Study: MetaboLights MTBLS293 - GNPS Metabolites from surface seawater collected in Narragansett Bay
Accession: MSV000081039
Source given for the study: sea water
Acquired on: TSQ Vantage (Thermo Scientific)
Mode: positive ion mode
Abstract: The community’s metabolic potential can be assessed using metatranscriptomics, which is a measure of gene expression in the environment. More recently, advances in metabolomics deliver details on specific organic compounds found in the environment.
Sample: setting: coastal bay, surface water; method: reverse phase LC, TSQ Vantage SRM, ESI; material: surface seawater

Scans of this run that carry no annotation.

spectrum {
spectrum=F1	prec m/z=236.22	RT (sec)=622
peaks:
(100.37,1) (106.92,3) (108.08,4)
(117.05,2) (130.08,11) (133.53,3)
(138.06,4) (147.96,1) (149.11,3)
(156.13,6) (159.03,4) (160.29,2)
(165.13,3) (173.29,5) (178.20,4)
(179.21,3) (180.08,33) (190.05,8)
(190.94,100) (192.07,17) (194.87,28)
(199.87,2) (209.08,6) (212.79,2)
(215.37,8) (217.93,19) (218.45,13)
(218.99,24) (236.23,12)
}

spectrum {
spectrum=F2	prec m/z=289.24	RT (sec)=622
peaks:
(144.95,9) (159.03,3) (172.27,9)
(174.30,2) (175.16,3) (188.88,2)
(191.34,8) (195.03,4) (201.03,2)
(201.87,3) (205.14,1) (212.97,7)
(216.96,3) (221.03,13) (226.17,1)
(226.95,2) (229.54,2) (233.12,2)
(234.95,3) (242.96,10) (244.06,3)
(247.92,100) (253.12,6) (253.96,2)
(262.25,4) (265.87,1) (267.04,1)
(268.98,4) (270.98,68) (277.11,5)
(289.28,17)
}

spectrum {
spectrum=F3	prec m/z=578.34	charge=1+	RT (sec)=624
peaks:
(225.33,1) (234.87,3) (235.95,6)
(312.22,4) (331.34,12) (339.10,10)
(367.29,17) (385.17,1) (397.92,1)
(433.29,5) (443.30,13) (461.12,6)
(465.66,32) (519.03,8) (526.36,6)
(527.30,4) (534.41,6) (544.69,20)
(545.23,10) (562.19,77) (563.21,100)
}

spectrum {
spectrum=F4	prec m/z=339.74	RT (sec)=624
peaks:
(127.11,22) (128.79,10) (212.29,6)
(227.40,15) (228.11,7) (231.76,17)
(234.13,5) (239.08,3) (240.17,3)
(247.12,4) (250.21,5) (263.00,22)
(276.29,12) (277.08,3) (281.25,3)
(284.20,6) (293.06,19) (294.22,76)
(296.94,26) (297.93,49) (299.22,80)
(302.99,18) (305.02,7) (310.49,21)
(315.96,7) (316.77,19) (321.20,100)
(321.96,15) (323.13,13) (330.83,24)
}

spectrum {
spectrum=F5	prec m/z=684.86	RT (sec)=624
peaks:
(340.62,10) (355.15,41) (358.62,9)
(429.10,72) (429.92,48) (434.22,32)
(485.36,13) (490.08,5) (492.17,5)
(502.08,4) (544.86,29) (556.65,45)
(595.23,32) (620.29,22) (648.58,23)
(649.50,31) (661.47,64) (665.89,100)
}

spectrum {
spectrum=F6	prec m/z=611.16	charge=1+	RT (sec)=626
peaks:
(177.09,3) (267.05,6) (268.16,4)
(277.11,2) (287.15,73) (354.97,2)
(355.70,3) (356.24,6) (371.08,8)
(384.16,8) (415.96,2) (432.15,4)
(442.79,2) (448.50,7) (505.03,2)
(526.04,1) (549.47,12) (565.14,5)
(581.25,2) (592.24,7) (593.27,100)
}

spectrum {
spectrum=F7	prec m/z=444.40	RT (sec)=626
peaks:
(152.17,4) (184.08,4) (225.08,3)
(226.04,14) (281.04,15) (301.14,18)
(313.29,6) (363.37,20) (377.43,18)
(383.23,47) (387.22,21) (389.04,6)
(390.36,6) (401.73,46) (402.64,8)
(407.45,21) (408.94,63) (416.46,12)
(426.60,100) (427.21,51) (427.81,20)
(435.31,19)
}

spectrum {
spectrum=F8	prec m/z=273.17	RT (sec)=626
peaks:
(119.05,3) (159.12,2) (160.98,5)
(173.24,5) (177.28,2) (178.87,2)
(199.08,5) (212.98,9) (214.04,2)
(215.10,32) (216.95,1) (225.16,5)
(227.12,4) (228.06,14) (232.09,3)
(241.21,3) (249.95,4) (255.25,23)
(256.03,2) (259.25,28) (261.09,6)
(273.19,100)
}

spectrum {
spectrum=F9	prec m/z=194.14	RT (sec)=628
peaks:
(57.83,6) (99.96,6) (134.91,18)
(138.08,2) (151.94,4) (152.85,100)
(166.08,3) (171.00,2) (173.55,2)
(176.01,3) (177.02,17) (194.03,7)
}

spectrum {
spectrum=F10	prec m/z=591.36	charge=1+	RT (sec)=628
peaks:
(177.04,10) (221.01,50) (258.29,6)
(265.13,53) (267.33,2) (308.98,46)
(311.45,5) (327.13,10) (367.61,7)
(395.13,4) (397.18,24) (440.95,12)
(459.29,39) (493.26,34) (503.32,71)
(512.17,12) (512.91,11) (529.49,11)
(538.09,17) (547.44,100) (548.37,13)
(552.78,5) (555.66,25) (573.18,80)
}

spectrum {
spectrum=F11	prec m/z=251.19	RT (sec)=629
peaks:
(97.13,2) (101.07,5) (115.12,3)
(117.01,100) (123.18,2) (135.09,12)
(144.90,3) (153.21,1) (161.03,2)
(174.98,84) (177.22,2) (191.91,2)
(193.02,22) (195.29,3) (197.98,2)
(201.05,2) (205.05,7) (206.27,1)
(209.95,12) (210.88,1) (215.13,6)
(223.12,4) (233.12,26) (233.92,1)
(236.01,5) (251.07,9)
}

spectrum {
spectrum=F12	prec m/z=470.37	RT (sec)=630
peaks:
(261.25,6) (269.38,2) (342.00,1)
(359.89,7) (380.96,3) (382.84,8)
(405.04,1) (414.20,1) (422.91,8)
(424.85,4) (430.58,2) (432.23,7)
(434.01,5) (434.61,5) (435.24,16)
(451.48,9) (452.18,21) (453.35,100)
(470.41,4)
}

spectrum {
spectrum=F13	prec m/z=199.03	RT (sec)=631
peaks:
(66.98,9) (68.94,34) (70.91,8)
(72.03,11) (78.92,15) (80.94,31)
(81.94,4) (82.95,62) (83.94,8)
(84.99,4) (85.94,16) (92.93,32)
(94.93,29) (96.02,6) (96.96,65)
(98.06,5) (99.91,24) (106.97,42)
(108.99,6) (110.04,6) (110.99,18)
(113.95,22) (120.94,30) (122.00,6)
(124.07,6) (125.03,16) (128.10,16)
(134.99,6) (139.04,8) (142.09,6)
(156.14,7) (157.92,60) (163.17,10)
(180.14,12) (181.11,15) (199.16,100)
}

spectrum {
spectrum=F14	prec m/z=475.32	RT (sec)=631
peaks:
(198.23,1) (249.22,3) (317.27,3)
(334.87,1) (347.14,1) (360.05,1)
(362.27,6) (363.38,2) (368.97,1)
(405.30,1) (415.07,1) (416.99,1)
(429.24,2) (434.32,1) (453.07,2)
(457.28,13) (458.45,2) (464.01,1)
(475.31,100)
}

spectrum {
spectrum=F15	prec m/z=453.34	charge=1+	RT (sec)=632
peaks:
(209.18,4) (210.15,1) (228.22,2)
(322.24,28) (323.21,6) (340.49,1)
(341.16,1) (435.35,100) (436.30,38)
(453.47,5)
}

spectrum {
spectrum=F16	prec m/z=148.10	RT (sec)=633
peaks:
(62.83,11) (85.87,12) (89.86,11)
(103.92,2) (105.03,10) (106.25,3)
(119.82,18) (126.98,28) (127.49,100)
(130.33,3) (135.97,30) (136.53,49)
(137.21,27) (141.78,15) (145.03,11)
(148.00,62)
}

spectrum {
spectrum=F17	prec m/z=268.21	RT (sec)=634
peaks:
(95.94,35) (101.14,16) (130.88,6)
(136.93,26) (147.21,5) (157.21,11)
(159.12,16) (163.71,4) (181.86,6)
(189.44,13) (194.00,16) (198.24,19)
(199.96,5) (205.30,34) (206.12,16)
(208.96,7) (211.92,27) (212.45,5)
(214.15,56) (222.14,35) (223.00,100)
(224.38,5) (226.88,77) (232.02,75)
(233.04,32) (238.64,16) (250.29,56)
(251.22,87) (259.07,18) (268.08,2)
}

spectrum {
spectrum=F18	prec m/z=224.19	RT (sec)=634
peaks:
(79.12,4) (90.78,2) (93.05,9)
(106.99,2) (110.98,3) (118.16,2)
(120.88,10) (125.19,3) (134.79,3)
(140.00,3) (153.97,2) (163.03,4)
(163.99,5) (165.03,81) (174.05,2)
(177.04,24) (178.08,43) (179.79,3)
(182.91,100) (193.28,4) (196.16,5)
(200.97,7) (203.73,14) (205.89,9)
(207.03,69) (207.80,1) (212.50,3)
(223.96,10)
}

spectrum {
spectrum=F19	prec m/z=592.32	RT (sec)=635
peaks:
(176.80,3) (191.00,8) (207.29,6)
(221.20,3) (263.22,9) (278.88,20)
(308.63,4) (346.12,6) (355.50,9)
(367.28,6) (444.72,8) (446.29,4)
(460.70,5) (471.05,2) (472.88,2)
(499.07,18) (503.19,4) (506.08,4)
(524.81,7) (528.99,51) (534.30,7)
(536.21,2) (538.78,5) (545.97,4)
(546.62,4) (547.37,15) (550.88,3)
(562.38,5) (574.07,12) (575.05,100)
}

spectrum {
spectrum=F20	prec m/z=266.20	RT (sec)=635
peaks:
(99.98,5) (110.04,2) (121.12,5)
(124.16,6) (124.97,7) (142.18,6)
(157.11,7) (159.20,3) (166.19,4)
(179.95,5) (195.11,5) (204.72,3)
(208.25,3) (219.98,7) (221.27,32)
(222.12,2) (223.73,5) (224.98,34)
(227.97,2) (229.68,10) (230.19,2)
(234.18,5) (248.22,22) (249.01,100)
(250.16,5) (250.81,2) (266.05,4)
}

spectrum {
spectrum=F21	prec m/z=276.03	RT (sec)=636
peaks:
(139.98,6) (145.23,2) (167.17,2)
(184.78,4) (185.81,1) (193.78,1)
(199.02,10) (204.06,5) (211.96,2)
(214.16,2) (231.37,2) (233.97,5)
(234.87,100) (240.96,62) (252.14,2)
(252.84,7) (257.24,5) (258.02,25)
(258.82,9) (259.36,5) (276.25,6)
}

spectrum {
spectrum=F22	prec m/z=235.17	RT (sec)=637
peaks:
(104.97,3) (123.21,2) (124.93,4)
(128.96,19) (145.15,5) (156.98,2)
(174.23,1) (179.14,100) (189.24,5)
(190.23,2) (192.05,1) (192.97,10)
(193.94,73) (199.12,1) (200.03,1)
(211.89,9) (214.18,3) (215.25,5)
(217.06,14) (218.02,29) (219.22,1)
(223.61,2) (235.11,20)
}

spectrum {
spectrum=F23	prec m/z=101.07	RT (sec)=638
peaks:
(58.98,48) (60.00,100) (73.17,1)
(80.34,5) (82.96,11)
}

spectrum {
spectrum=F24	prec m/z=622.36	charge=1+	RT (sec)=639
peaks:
(235.01,2) (278.90,3) (297.25,1)
(323.04,4) (341.16,1) (354.16,2)
(366.75,1) (368.00,2) (397.04,1)
(411.38,3) (416.50,2) (473.93,1)
(485.14,2) (500.22,1) (504.34,1)
(508.47,1) (517.48,2) (518.12,2)
(544.04,1) (560.21,3) (561.83,1)
(564.20,2) (577.42,2) (586.96,7)
(588.23,12) (605.23,43) (606.16,100)
}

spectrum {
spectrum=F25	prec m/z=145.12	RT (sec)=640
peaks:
(60.96,1) (71.83,7) (73.08,4)
(74.98,4) (84.85,4) (85.94,5)
(88.06,5) (94.80,2) (95.78,3)
(99.12,10) (100.95,2) (101.93,7)
(103.83,100) (107.57,7) (108.92,4)
(117.08,3) (121.94,2) (123.87,12)
(124.48,18) (126.97,12) (128.12,2)
(131.04,3) (136.47,5) (145.04,5)
}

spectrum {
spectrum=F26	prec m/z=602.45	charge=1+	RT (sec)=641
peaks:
(189.23,80) (212.25,100) (305.11,67)
(358.28,16) (448.92,51) (454.70,47)
(467.02,54) (471.39,100) (488.03,37)
(504.19,35) (509.55,63) (556.08,10)
(566.38,32) (574.58,6) (593.96,32)
}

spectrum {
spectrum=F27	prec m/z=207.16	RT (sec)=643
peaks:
(72.97,22) (89.03,1) (98.92,1)
(109.25,2) (116.94,7) (130.98,100)
(132.95,2) (148.83,2) (151.09,3)
(160.87,3) (162.99,2) (164.91,5)
(165.91,3) (174.94,10) (179.31,2)
(186.65,1) (189.09,32) (190.10,5)
(207.17,9)
}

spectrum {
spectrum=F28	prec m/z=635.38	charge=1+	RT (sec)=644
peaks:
(222.87,14) (265.09,23) (269.24,30)
(297.20,15) (306.61,36) (309.13,27)
(311.12,21) (327.12,12) (353.11,74)
(371.12,8) (397.22,82) (415.20,9)
(458.98,9) (473.38,6) (484.43,29)
(485.36,18) (486.32,26) (488.01,20)
(503.50,14) (546.42,4) (547.20,57)
(561.12,6) (572.88,17) (588.78,36)
(591.16,100) (596.63,29) (617.17,45)
}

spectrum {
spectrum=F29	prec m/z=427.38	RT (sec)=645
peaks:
(128.91,34) (146.76,4) (148.97,3)
(166.94,1) (248.17,2) (252.20,4)
(268.29,6) (268.91,100) (287.04,52)
(301.14,8) (315.08,2) (349.10,3)
(367.15,4) (381.07,3) (382.86,4)
(384.21,2) (386.00,5) (389.77,3)
(391.65,4) (392.21,1) (400.41,3)
(404.91,12) (409.10,11) (410.25,5)
(410.96,11) (418.80,4)
}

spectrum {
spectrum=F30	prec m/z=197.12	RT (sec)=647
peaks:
(93.06,1) (107.02,3) (133.12,2)
(134.96,62) (151.08,1) (155.88,3)
(160.97,15) (176.41,1) (177.18,2)
(179.06,100) (197.11,1)
}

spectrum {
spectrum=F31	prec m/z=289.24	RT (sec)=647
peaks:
(98.92,4) (106.79,4) (126.91,4)
(145.07,5) (155.89,5) (158.90,8)
(174.87,3) (187.09,4) (196.71,2)
(200.25,1) (201.14,3) (203.24,6)
(206.57,7) (216.53,2) (217.15,9)
(221.00,1) (226.10,8) (235.61,3)
(242.89,22) (244.87,4) (247.05,1)
(247.93,100) (250.50,5) (251.04,5)
(252.95,4) (262.79,2) (265.56,2)
(268.95,2) (271.10,16) (272.11,3)
(289.32,11)
}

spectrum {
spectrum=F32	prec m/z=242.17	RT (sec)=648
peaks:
(127.87,12) (136.33,3) (144.00,2)
(147.05,6) (166.83,3) (182.03,31)
(197.01,30) (197.83,24) (200.20,39)
(200.85,100) (202.20,57) (214.92,21)
(218.83,2) (224.17,100) (225.08,59)
(242.10,92)
}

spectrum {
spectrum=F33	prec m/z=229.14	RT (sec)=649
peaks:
(71.01,2) (81.08,1) (83.01,15)
(91.15,2) (104.79,1) (115.29,1)
(121.13,1) (128.96,15) (130.08,2)
(137.08,2) (139.33,2) (140.88,3)
(145.02,2) (146.87,9) (151.04,2)
(169.33,1) (175.05,1) (179.16,3)
(182.95,7) (184.05,7) (184.90,4)
(186.87,15) (187.97,55) (193.05,10)
(196.91,2) (205.81,1) (208.50,4)
(210.99,34) (212.16,4) (220.65,1)
(221.60,2) (229.21,100)
}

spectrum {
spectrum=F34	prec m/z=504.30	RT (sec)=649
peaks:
(177.20,7) (205.03,7) (221.27,4)
(247.28,1) (292.95,2) (295.02,6)
(309.20,3) (333.03,1) (344.39,5)
(381.04,3) (382.02,5) (383.69,9)
(386.84,3) (399.28,2) (433.41,4)
(437.23,5) (458.53,2) (459.28,28)
(462.79,1) (465.16,9) (469.06,12)
(474.86,4) (486.45,12) (487.15,100)
(496.29,2)
}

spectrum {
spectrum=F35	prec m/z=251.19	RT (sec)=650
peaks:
(98.92,2) (100.13,1) (101.06,4)
(107.28,2) (114.97,1) (116.93,100)
(133.16,3) (134.92,13) (151.10,3)
(153.07,3) (156.69,1) (157.27,1)
(159.22,4) (169.12,6) (173.08,2)
(175.01,65) (177.05,2) (178.00,2)
(193.24,4) (205.15,3) (205.96,6)
(207.09,3) (208.16,7) (209.02,8)
(210.11,18) (213.11,1) (214.34,3)
(215.30,7) (219.12,3) (221.28,2)
(233.08,47) (236.24,3) (241.51,4)
(245.71,2) (251.26,10)
}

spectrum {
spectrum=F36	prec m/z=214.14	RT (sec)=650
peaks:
(82.03,2) (88.15,11) (88.88,2)
(100.42,2) (107.21,2) (113.71,1)
(126.03,1) (157.89,21) (166.11,1)
(166.79,2) (167.96,19) (169.00,3)
(170.01,4) (171.04,19) (171.92,5)
(172.97,100) (177.12,2) (181.96,1)
(186.20,2) (190.57,2) (193.59,5)
(194.20,5) (196.09,20) (197.02,69)
(203.88,2) (204.74,9) (214.08,11)
}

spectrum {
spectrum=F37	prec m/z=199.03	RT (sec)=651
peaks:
(66.89,11) (68.90,45) (70.88,12)
(71.89,17) (78.99,19) (80.94,31)
(82.07,9) (82.97,76) (84.10,9)
(86.01,22) (92.99,36) (94.95,32)
(95.93,6) (96.99,71) (97.95,11)
(99.94,19) (106.99,40) (108.09,7)
(109.07,6) (110.04,7) (111.10,24)
(114.01,29) (120.97,39) (123.06,7)
(124.08,6) (124.98,14) (128.05,22)
(135.05,8) (139.06,11) (142.22,5)
(156.12,9) (158.05,76) (163.12,14)
(180.07,10) (181.09,23) (199.16,100)
}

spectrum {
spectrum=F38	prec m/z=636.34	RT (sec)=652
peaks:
(190.57,45) (229.11,11) (234.79,20)
(251.29,35) (322.98,51) (341.25,5)
(351.14,10) (358.25,20) (384.14,51)
(431.16,20) (455.08,17) (482.60,11)
(517.33,6) (557.29,8) (573.24,50)
(589.55,12) (600.34,86) (618.15,87)
(619.10,100)
}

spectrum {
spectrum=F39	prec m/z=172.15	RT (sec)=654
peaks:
(59.05,2) (70.88,4) (71.96,18)
(72.94,13) (86.04,3) (87.94,6)
(88.95,100) (90.01,82) (93.20,1)
(100.08,2) (102.11,3) (111.69,2)
(115.64,1) (116.24,6) (125.94,84)
(126.94,2) (129.12,2) (129.96,20)
(130.92,37) (136.90,2) (144.13,10)
(148.54,2) (150.94,11) (151.54,31)
(154.10,29) (155.12,34) (160.38,21)
(172.13,73)
}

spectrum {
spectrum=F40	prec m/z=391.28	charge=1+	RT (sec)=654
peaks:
(114.12,3) (134.17,2) (148.87,23)
(149.95,100) (151.00,63) (167.11,12)
(168.06,19) (168.89,14) (196.78,8)
(207.11,5) (243.15,28) (245.11,5)
(261.96,36) (265.25,2) (278.50,2)
(279.01,11) (279.93,12) (281.09,22)
(298.96,3) (322.23,14) (332.94,7)
(334.25,1) (347.07,16) (349.24,11)
(351.72,22) (356.76,15) (358.58,23)
(364.99,10) (372.83,2) (375.12,47)
(376.33,10) (384.71,20) (388.12,6)
}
